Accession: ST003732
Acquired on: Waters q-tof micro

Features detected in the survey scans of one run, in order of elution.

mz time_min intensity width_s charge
621.544 5.73 1.2e4 4 1
802.677 5.73 1.1e4 2 1
569.512 5.73 7.1e3 2 1
919.696 5.73 5.3e3 3 -
812.535 5.73 1.6e3 9 -
312.260 5.73 1.5e3 2 -
666.603 5.74 5.0e3 5 1
852.676 5.74 3.8e3 2 1
808.607 5.74 2.1e3 5 -
849.616 5.74 1.7e3 2 -
841.572 5.74 1.5e3 3 1
721.550 5.74 1.4e3 2 -
341.302 5.74 9.2e3 5 1
685.500 5.74 3.1e3 5 -
663.454 5.74 1.1e4 4 -
788.625 5.74 3.7e3 3 1
759.594 5.74 1.6e3 2 -
311.259 5.75 5.5e3 3 -
756.589 5.75 1.1e4 8 -
799.666 5.75 6.2e3 3 -
787.656 5.75 3.7e3 2 -
780.580 5.75 2.2e3 2 -
670.546 5.75 1.6e3 2 -
972.734 5.76 8.1e3 2 1
661.504 5.76 4.8e3 5 -
634.612 5.76 3.4e3 2 1
825.623 5.76 2.2e3 1 -
994.709 5.76 2.0e3 3 1
102.127 5.76 1.6e3 3 -
778.565 5.76 1.6e3 2 1
994.721 5.76 2.8e3 2 1
900.709 5.76 1.9e3 2 1
757.592 5.76 5.2e3 8 -
669.544 5.76 3.8e3 2 -
553.519 5.76 1.8e3 2 -
856.608 5.76 1.6e3 1 -
848.648 5.77 7.0e3 2 1
906.621 5.77 5.4e3 2 -
874.697 5.77 4.1e3 2 1
932.633 5.77 3.1e3 2 1
841.650 5.77 1.9e3 1 -
778.574 5.77 1.8e3 2 -
535.507 5.77 1.5e3 2 -
758.615 5.77 1.4e3 1 -
854.606 5.77 7.7e3 2 -
791.554 5.77 2.6e3 6 -
829.675 5.77 1.7e3 2 -
780.606 5.77 1.7e3 1 -
809.631 5.77 1.4e3 4 -
880.620 5.77 4.7e3 3 1
365.305 5.77 2.2e3 3 -
734.562 5.77 1.8e3 2 -
762.634 5.78 6.3e3 4 1
850.670 5.78 4.8e3 2 -
854.659 5.78 3.4e3 2 1
706.575 5.78 9.9e3 2 1
664.587 5.78 5.0e3 6 1
971.641 5.78 2.3e3 4 -
426.318 5.79 3.6e3 3 2
905.657 5.79 2.8e3 4 -
919.624 5.79 1.8e3 3 -
629.548 5.79 1.7e3 6 -
184.074 5.79 8.6e3 3 1
832.651 5.79 2.3e3 2 2
871.721 5.79 2.0e3 3 -
814.143 5.79 7.2e3 1 -
786.627 5.79 2.3e3 2 -
897.634 5.80 1.5e3 3 -
808.623 5.80 2.0e3 3 -
720.569 5.80 2.0e3 1 1
946.718 5.81 3.5e3 2 1
836.559 5.81 1.4e3 2 -
854.641 5.81 2.3e3 4 -
871.735 5.81 1.4e3 4 -
840.629 5.81 2.8e3 3 -
876.682 5.81 2.0e3 2 -
604.531 5.81 1.5e3 2 -
972.643 5.81 1.4e3 3 -
828.589 5.82 3.9e3 3 1
824.630 5.82 2.7e3 1 -
920.638 5.82 2.1e3 2 1
968.709 5.82 1.4e3 2 -
907.627 5.82 2.9e3 2 -
337.274 5.82 1.5e3 2 -
782.604 5.82 9.1e3 3 1
643.528 5.82 8.7e3 2 1
659.501 5.82 5.9e3 2 1
341.304 5.82 3.2e3 3 -
848.671 5.82 2.7e3 1 1
698.253 5.82 2.5e3 2 -
314.275 5.82 1.7e3 1 -
775.642 5.82 1.6e3 2 -
880.613 5.83 3.4e3 2 -
633.486 5.83 3.3e3 3 -
875.676 5.83 2.3e3 1 -
855.611 5.83 2.1e3 2 -
699.253 5.83 1.9e3 2 1
801.689 5.83 1.6e3 2 -
708.513 5.83 1.5e3 1 -
850.618 5.83 1.9e3 2 -
685.511 5.83 1.8e3 5 -
855.601 5.83 1.8e3 3 -
849.657 5.83 1.8e3 2 -
848.635 5.83 1.7e3 1 -
720.552 5.83 1.5e3 5 -
876.650 5.83 4.4e3 3 -
853.683 5.83 3.0e3 1 1
861.669 5.83 2.9e3 2 -
385.276 5.83 1.5e3 1 -
104.108 5.83 1.5e3 4 -
806.602 5.83 1.5e3 3 1
665.589 5.84 2.0e3 1 -
932.638 5.84 1.7e3 2 -
838.672 5.84 7.8e3 2 -
840.722 5.84 2.5e3 2 -
620.594 5.84 1.8e3 3 -
413.310 5.84 1.3e3 2 -
877.642 5.84 1.1e4 3 1
902.697 5.84 2.2e3 2 -
602.587 5.85 5.2e3 3 1
916.664 5.85 2.5e3 2 -
892.666 5.85 1.5e3 3 -
895.697 5.86 7.3e3 4 -
872.609 5.86 2.5e3 2 1
871.690 5.86 1.9e3 3 -
849.650 5.86 1.7e3 1 -
658.548 5.86 1.6e3 3 -
890.661 5.86 5.7e3 5 -
872.621 5.86 3.6e3 1 1
762.635 5.87 8.4e3 3 1
896.699 5.87 2.6e3 3 1
918.692 5.87 1.8e3 5 -
704.666 5.88 8.4e3 3 1
690.651 5.88 1.9e3 4 -
389.306 5.89 3.3e3 2 -
621.485 5.89 2.1e3 1 1
605.525 5.89 1.6e3 4 -
660.505 5.89 1.6e3 1 -
822.604 5.89 3.7e3 3 1
605.511 5.89 2.5e3 1 1
652.631 5.89 1.9e3 2 1
844.595 5.89 1.5e3 3 -
616.563 5.90 4.1e3 3 -
632.537 5.90 2.9e3 2 -
816.683 5.90 3.0e3 2 -
709.505 5.90 1.6e3 2 -
576.571 5.90 3.9e3 3 1
786.606 5.90 2.0e3 4 -
746.595 5.90 1.9e3 1 -
898.666 5.91 3.1e3 2 1
617.557 5.91 2.1e3 2 -
709.528 5.91 1.7e3 2 -
633.547 5.91 1.4e3 1 -
824.617 5.91 1.0e4 3 -
642.581 5.91 8.2e3 2 1
685.519 5.91 8.2e3 4 -
602.588 5.91 6.6e3 3 1
620.600 5.91 3.5e3 2 1
678.650 5.91 3.4e3 2 1
794.609 5.91 2.2e3 2 -
744.588 5.91 2.0e3 3 -
808.606 5.91 1.5e3 1 -
658.552 5.91 4.6e3 3 1
850.667 5.91 3.1e3 2 -
869.743 5.91 2.2e3 2 1
826.640 5.92 6.5e3 4 -
776.609 5.92 2.9e3 3 -
851.630 5.92 2.3e3 2 -
647.559 5.92 2.3e3 3 1
900.655 5.92 1.5e3 2 -
655.569 5.92 1.4e3 6 -
664.588 5.92 7.4e3 3 1
630.617 5.92 4.3e3 3 1
686.521 5.92 3.9e3 3 1
804.579 5.92 2.4e3 2 1
669.543 5.92 8.4e3 4 1
692.615 5.92 1.6e3 3 1
734.567 5.92 1.5e3 4 -
648.630 5.93 6.0e3 2 1
816.637 5.93 1.9e3 1 -
804.587 5.93 1.8e3 1 1
896.701 5.93 1.6e3 3 -
868.743 5.93 3.6e3 2 -
711.532 5.93 2.3e3 4 -
649.629 5.93 2.1e3 3 1
655.561 5.93 1.8e3 5 1
678.552 5.93 1.6e3 3 -
797.588 5.93 1.5e3 3 1
770.571 5.93 4.3e3 3 1
695.556 5.93 4.2e3 3 1
791.568 5.93 1.9e3 2 -
693.524 5.94 3.5e3 2 1
827.632 5.94 2.8e3 4 -
874.666 5.94 2.4e3 2 1
691.602 5.94 1.5e3 2 -
684.564 5.94 2.5e3 2 -
745.599 5.94 1.4e3 2 -
853.685 5.95 7.5e3 3 -
920.710 5.95 3.8e3 4 1
695.546 5.95 3.6e3 2 1
677.551 5.95 3.1e3 1 -
686.529 5.95 2.9e3 1 -
632.532 5.95 2.6e3 3 -
804.650 5.95 2.0e3 2 -
657.548 5.95 3.7e3 3 -
746.595 5.95 1.8e3 3 -
791.559 5.95 1.7e3 2 -
679.559 5.95 1.6e3 2 -
591.537 5.95 1.5e3 5 -
647.502 5.95 5.0e3 4 1
673.516 5.96 3.2e3 2 1
652.608 5.96 1.3e3 3 -
631.530 5.96 7.3e3 3 -
626.573 5.96 2.6e3 4 -
907.701 5.96 1.4e3 2 -
605.503 5.96 1.5e3 1 -
621.486 5.97 1.4e3 3 -
853.660 5.97 8.7e3 2 1
905.670 5.97 4.6e3 2 1
632.565 5.97 3.1e3 2 -
842.718 5.97 2.9e3 3 -
613.553 5.97 1.4e3 2 -
653.549 5.97 7.7e3 2 1
669.525 5.97 6.1e3 3 1
631.572 5.97 4.8e3 2 -
604.604 5.97 2.1e3 3 -
389.307 5.97 1.7e3 3 -
809.665 5.97 1.3e3 4 -
830.665 5.98 9.8e3 3 1
822.622 5.98 9.4e3 3 1
808.650 5.98 7.5e3 2 -
836.669 5.98 3.6e3 3 -
622.624 5.98 3.4e3 2 -
631.520 5.98 2.8e3 1 -
605.512 5.98 1.7e3 1 -
883.698 5.98 1.7e3 3 -
802.660 5.98 1.6e3 2 1
646.613 5.98 8.3e3 3 1
850.670 5.98 5.0e3 4 1
878.669 5.98 2.4e3 3 -
704.668 5.99 7.9e3 3 1
791.568 5.99 1.9e3 2 -
690.644 5.99 1.8e3 2 1
802.700 5.99 1.4e3 1 -
684.571 5.99 9.0e3 3 1
801.668 5.99 6.6e3 3 -
787.662 5.99 2.7e3 2 -
809.628 5.99 2.4e3 2 -
832.240 5.99 2.2e3 2 1
654.546 5.99 2.2e3 1 -
841.705 5.99 2.1e3 3 -
904.710 5.99 1.5e3 2 -
657.552 5.99 1.3e3 2 -
882.694 6.00 2.3e3 5 -
800.649 6.00 9.5e3 4 -
972.755 6.00 2.1e3 2 -
812.695 6.00 1.5e3 2 -
944.711 6.01 6.1e3 2 1
849.677 6.01 4.8e3 3 -
850.678 6.01 4.6e3 2 -
972.731 6.01 2.4e3 1 1
841.717 6.01 2.0e3 2 -
239.150 6.01 1.5e3 4 -
811.669 6.02 6.8e3 3 1
644.595 6.02 2.8e3 4 -
823.678 6.02 2.2e3 1 -
775.641 6.02 2.0e3 2 -
774.586 6.02 1.9e3 3 -
792.685 6.02 1.9e3 4 -
849.686 6.02 4.2e3 2 -
622.613 6.02 3.5e3 5 1
775.619 6.02 2.5e3 2 -
946.728 6.02 2.5e3 6 -
972.746 6.02 1.9e3 1 -
645.601 6.02 1.9e3 3 -
880.695 6.02 1.9e3 2 -
817.702 6.02 1.6e3 2 -
680.664 6.02 1.3e3 3 1
695.560 6.02 5.2e3 2 1
804.647 6.02 5.0e3 1 1
667.504 6.02 2.0e3 2 -
711.532 6.03 5.9e3 2 1
774.629 6.03 5.8e3 3 -
690.604 6.03 3.8e3 2 1
790.556 6.03 2.4e3 1 1
660.569 6.03 1.7e3 4 1
667.509 6.03 1.6e3 2 -
649.630 6.03 2.0e3 2 -
708.510 6.03 3.5e3 22 1
805.644 6.03 2.3e3 2 -
666.644 6.03 1.8e3 3 1
658.553 6.03 1.7e3 2 1
841.705 6.03 1.5e3 2 -
838.574 6.03 1.4e3 2 -
878.701 6.04 1.1e4 3 1
824.650 6.04 3.8e3 2 -
920.710 6.04 3.3e3 5 1
642.578 6.04 2.6e3 2 -
709.510 6.04 1.6e3 3 -
602.586 6.04 1.4e3 3 1
685.443 6.04 1.3e3 3 -
615.586 6.06 1.6e3 2 -
688.620 6.06 1.4e3 3 1
918.696 6.06 5.2e3 3 1
596.600 6.06 4.0e3 3 1
618.581 6.06 3.7e3 3 1
892.648 6.06 2.4e3 3 -
840.614 6.06 1.8e3 3 -
634.555 6.06 1.6e3 2 -
874.668 6.06 4.5e3 3 1
669.542 6.06 2.5e3 2 1
685.518 6.07 3.1e3 2 -
656.596 6.07 5.6e3 2 -
840.630 6.07 3.3e3 3 -
839.643 6.07 3.0e3 2 -
664.587 6.07 1.9e3 3 1
617.603 6.07 2.6e3 3 -
712.383 6.07 1.7e3 3 -
672.570 6.08 4.1e3 2 1
891.655 6.08 2.8e3 2 -
856.680 6.08 1.6e3 3 -
616.603 6.08 6.7e3 2 1
634.613 6.08 3.3e3 2 1
692.667 6.08 3.2e3 2 1
805.682 6.08 2.5e3 2 -
848.688 6.08 2.1e3 2 -
685.528 6.08 1.6e3 1 -
838.566 6.08 1.5e3 1 -
812.538 6.08 1.3e3 2 -
648.630 6.09 4.7e3 4 -
844.652 6.09 2.7e3 2 -
866.633 6.09 1.4e3 3 -
812.698 6.09 9.9e3 2 1
834.680 6.09 7.2e3 3 1
657.582 6.09 3.7e3 2 -
894.696 6.09 3.5e3 3 1
791.565 6.09 2.5e3 4 -
622.611 6.09 1.3e3 2 -
650.644 6.09 3.6e3 3 1
679.566 6.09 3.2e3 2 1
840.569 6.10 1.6e3 3 1
856.692 6.10 1.5e3 2 -
829.692 6.10 8.3e3 6 -
790.561 6.10 5.5e3 4 -
798.635 6.10 5.3e3 3 1
834.697 6.10 3.1e3 1 -
695.540 6.10 3.0e3 2 1
814.620 6.10 2.4e3 3 -
815.628 6.10 2.1e3 1 1
784.621 6.10 2.7e3 3 1
722.512 6.10 2.3e3 8 1
648.627 6.11 7.4e3 3 1
805.672 6.11 1.8e3 1 -
686.584 6.11 2.9e3 3 1
706.682 6.11 2.8e3 3 1
670.612 6.12 5.3e3 3 1
709.382 6.12 8.2e3 8 1
750.409 6.12 8.0e3 8 -
721.508 6.12 3.6e3 22 -
809.624 6.12 3.3e3 2 -
753.412 6.12 2.4e3 8 -
653.550 6.12 1.5e3 2 -
810.640 6.13 1.8e3 3 -
808.630 6.13 9.0e3 2 -
786.681 6.13 4.2e3 3 1
1184.082 6.13 3.3e3 3 1
809.671 6.13 1.4e3 3 -
752.409 6.14 4.5e3 8 -
751.413 6.14 4.2e3 7 -
1185.071 6.14 1.9e3 3 1
777.415 6.14 1.8e3 8 1
709.512 6.14 1.5e3 4 1
711.384 6.14 5.0e3 8 1
656.597 6.14 3.0e3 3 1
565.545 6.14 1.7e3 2 -
808.676 6.14 2.3e3 1 -
692.667 6.14 1.6e3 3 -
626.616 6.14 1.5e3 2 -
634.610 6.14 1.5e3 1 1
617.598 6.14 1.4e3 2 -
946.728 6.15 4.3e3 3 1
626.607 6.15 2.0e3 3 1
758.607 6.15 9.4e3 5 1
1159.062 6.15 3.9e3 3 1
1048.771 6.15 1.7e3 2 1
629.548 6.15 2.7e3 3 -
630.562 6.15 2.0e3 3 -
788.617 6.16 3.1e3 9 1
622.622 6.16 1.9e3 2 -
593.493 6.16 7.0e3 3 1
556.537 6.16 6.6e3 1 1
1132.050 6.16 6.0e3 2 1
1158.065 6.16 4.6e3 2 -
607.562 6.16 2.1e3 3 -
622.611 6.16 1.5e3 3 -
866.688 6.16 1.5e3 2 -
809.616 6.16 1.3e3 1 -
760.582 6.16 2.2e3 2 -
149.024 6.17 4.6e3 25 -
946.717 6.17 1.5e3 2 -
